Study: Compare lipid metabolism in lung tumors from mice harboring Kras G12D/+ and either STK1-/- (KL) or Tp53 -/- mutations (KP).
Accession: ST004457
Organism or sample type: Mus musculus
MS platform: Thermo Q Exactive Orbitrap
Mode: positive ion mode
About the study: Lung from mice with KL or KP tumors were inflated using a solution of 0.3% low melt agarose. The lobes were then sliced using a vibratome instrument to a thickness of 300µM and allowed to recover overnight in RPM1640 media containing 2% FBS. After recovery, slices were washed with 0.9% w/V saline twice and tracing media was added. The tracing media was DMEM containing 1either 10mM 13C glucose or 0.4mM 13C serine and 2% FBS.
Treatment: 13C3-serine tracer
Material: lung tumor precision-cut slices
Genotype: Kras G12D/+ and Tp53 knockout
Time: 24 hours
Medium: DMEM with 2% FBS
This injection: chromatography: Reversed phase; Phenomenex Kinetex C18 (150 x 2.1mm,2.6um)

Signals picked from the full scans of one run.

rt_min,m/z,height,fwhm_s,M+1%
15.17,676.660,4.2e7,7,48
15.19,1467.006,8.6e6,8,97
15.19,903.810,4.1e7,28,-
15.19,868.739,1.5e7,18,-
15.19,871.749,6.3e6,18,41
15.20,599.503,1.0e7,7,-
15.20,950.817,8.5e6,40,-
15.20,830.663,7.4e6,8,55
15.20,1449.979,7.1e6,7,82
15.20,846.694,6.9e6,12,56
15.20,953.826,6.6e6,38,53
15.23,900.800,8.1e7,20,62
15.23,869.740,9.4e6,22,-
15.23,951.820,6.7e6,34,-
15.32,842.723,1.2e7,26,-
15.33,919.748,1.9e7,12,58
15.33,916.738,1.1e7,13,63
15.33,607.566,1.0e7,6,45
15.33,642.603,6.8e6,7,43
15.37,872.711,7.7e6,17,60
15.39,945.764,1.5e7,12,-
15.39,583.566,9.7e6,6,40
15.39,942.754,8.3e6,13,65
15.40,565.555,1.1e7,6,38
15.40,600.592,9.5e6,6,41
15.41,946.767,9.3e6,13,-
15.42,785.739,1.4e7,12,54
15.48,654.666,7.1e7,7,37
15.48,652.660,6.9e7,7,-
15.48,653.663,6.0e7,7,-
15.53,884.797,6.1e6,21,-
15.53,885.800,7.9e6,21,52
15.54,876.801,7.9e7,23,63
15.54,818.723,6.6e7,18,59
15.54,821.733,4.9e7,23,49
15.54,895.748,3.8e7,24,-
15.55,879.811,8.9e7,23,54
15.55,892.738,3.4e7,18,65
15.55,882.790,2.7e7,23,67
15.55,897.755,8.2e6,15,26
15.59,896.751,2.1e7,23,-
15.61,664.660,9.7e6,7,47
15.62,646.649,7.2e6,7,52
15.67,692.633,6.5e6,17,55
15.71,948.801,1.1e7,24,-
15.75,872.770,6.9e8,18,60
15.75,877.724,3.0e7,20,57
15.75,972.801,2.7e7,18,70
15.75,949.804,7.5e6,23,-
15.75,893.699,6.7e6,19,66
15.75,1019.779,6.0e6,12,76
15.79,974.808,6.8e6,19,-
15.79,996.802,5.9e6,15,-
15.80,1469.021,6.7e6,9,87
15.83,922.785,1.8e8,23,64
15.83,942.753,1.1e7,24,-
15.86,928.743,6.0e6,26,-
15.89,925.795,9.4e6,23,-
15.89,927.740,9.1e6,25,-
15.97,943.757,8.5e6,21,38
15.98,894.754,2.5e7,12,-
15.98,945.763,1.7e7,22,62
16.05,854.758,3.3e7,17,-
16.05,929.826,1.9e7,30,58
16.08,855.761,1.9e7,17,31
16.08,871.748,4.2e7,15,-
16.11,868.738,3.1e7,20,56
16.11,873.754,6.4e6,9,24
16.15,872.751,1.7e7,12,-
16.15,575.503,1.0e7,18,44
16.15,848.770,8.1e8,19,59
16.15,853.724,2.7e7,20,58
16.15,869.699,7.0e6,19,54
16.22,678.675,4.9e7,8,49
16.22,660.665,3.6e7,7,49
16.27,929.778,7.2e6,16,-
16.28,636.665,6.6e6,7,-
16.29,995.779,3.5e7,12,69
16.29,926.816,2.8e7,34,68
16.29,922.767,2.1e7,29,-
16.29,992.769,1.8e7,23,73
16.32,921.764,3.9e7,35,-
16.33,918.754,3.6e7,28,68
16.33,928.774,1.1e7,16,-
16.36,942.754,1.3e7,14,-
16.39,943.757,8.8e6,14,-
16.40,844.739,1.0e8,18,62
16.40,847.749,6.6e7,17,-
16.40,945.764,2.5e7,13,67
16.42,584.561,2.0e7,7,38
16.44,849.755,7.2e6,12,37
16.47,848.752,1.7e7,19,-
16.49,950.807,1.3e7,20,-
16.52,948.801,5.2e7,21,69
16.52,771.717,2.4e7,13,54
16.53,768.707,1.2e7,12,51
16.59,903.740,1.6e7,24,68
16.60,898.785,3.5e8,23,60
16.60,972.782,2.0e7,28,27
16.60,907.832,6.4e6,43,-
16.65,971.779,4.6e7,25,-
16.65,968.769,3.0e7,23,-
16.66,970.776,8.7e6,25,-
16.67,974.808,8.3e6,16,-
16.69,969.773,2.0e7,24,-
16.69,952.832,7.0e6,34,68
16.70,972.800,2.4e7,16,87
16.70,908.805,1.4e7,27,-
16.72,909.809,8.1e6,27,-
16.73,902.816,3.8e7,41,66
16.73,905.826,2.6e7,41,59
16.73,880.718,1.8e7,13,64
16.73,858.790,1.6e7,24,55
16.73,863.691,6.5e6,13,67
16.83,746.680,8.9e6,21,56
16.84,954.790,6.3e6,20,66
16.96,880.775,2.1e7,31,-
16.97,875.711,6.2e6,27,-
16.99,870.754,1.5e8,26,-
16.99,944.770,5.1e7,32,67
16.99,830.759,1.0e7,17,58
17.00,881.778,1.4e7,34,-
17.03,877.794,1.2e7,23,-
17.03,832.738,5.8e6,26,-
17.04,874.784,3.1e8,23,58
17.05,879.740,1.4e7,24,60
17.06,876.791,6.1e7,23,-
17.11,803.753,1.0e7,18,69
17.11,798.736,4.1e7,27,39
17.11,796.730,1.4e7,27,-
17.11,807.766,9.3e6,20,52
17.11,801.746,9.1e6,18,70
17.14,797.733,7.8e7,27,-
17.14,794.723,6.0e7,28,57
17.14,836.770,1.7e7,21,55
17.14,719.653,8.4e6,19,-
17.14,800.743,6.5e6,27,-
17.14,809.773,6.2e6,16,-
17.15,806.762,6.8e6,31,-
17.18,868.739,5.9e7,17,66
17.18,834.791,7.4e6,27,-
17.19,871.753,1.5e8,24,47
17.19,904.774,1.1e7,25,65
17.19,877.768,9.7e6,14,67
17.20,718.649,1.5e7,18,-
17.20,876.703,6.0e6,15,61
17.21,882.783,6.4e6,31,89
17.24,875.767,6.5e6,10,-
17.25,946.776,1.3e7,33,-
17.27,952.735,5.7e6,18,56
17.28,947.780,8.1e7,19,56
17.28,895.757,2.4e7,19,35
17.31,897.764,5.6e7,16,56
17.31,894.754,3.7e7,19,-
17.31,974.816,1.0e7,25,-
17.36,975.820,7.2e6,24,-
17.36,910.786,6.1e6,19,62
17.41,924.801,6.3e7,41,69
17.55,948.801,4.5e7,16,70
17.56,898.785,6.1e6,19,-
17.58,874.768,1.1e7,21,-
17.59,884.806,7.3e6,17,67
17.61,923.780,6.7e7,14,39
17.61,920.770,4.1e7,16,66
17.65,821.742,1.9e7,14,-
17.65,824.752,1.1e7,14,-
17.65,925.786,8.0e6,10,-
17.65,900.801,6.7e6,17,-
17.65,856.775,6.3e6,14,61
17.67,822.745,6.4e6,14,-
17.68,820.739,3.5e7,13,-
17.68,847.749,2.9e7,13,49
17.68,971.780,2.3e7,12,63
17.68,823.749,2.1e7,14,-
17.68,844.739,2.0e7,13,61
17.69,968.769,1.5e7,13,69
17.70,930.790,6.4e6,13,-
17.92,734.570,8.2e6,5,41
18.03,790.560,8.0e6,17,56
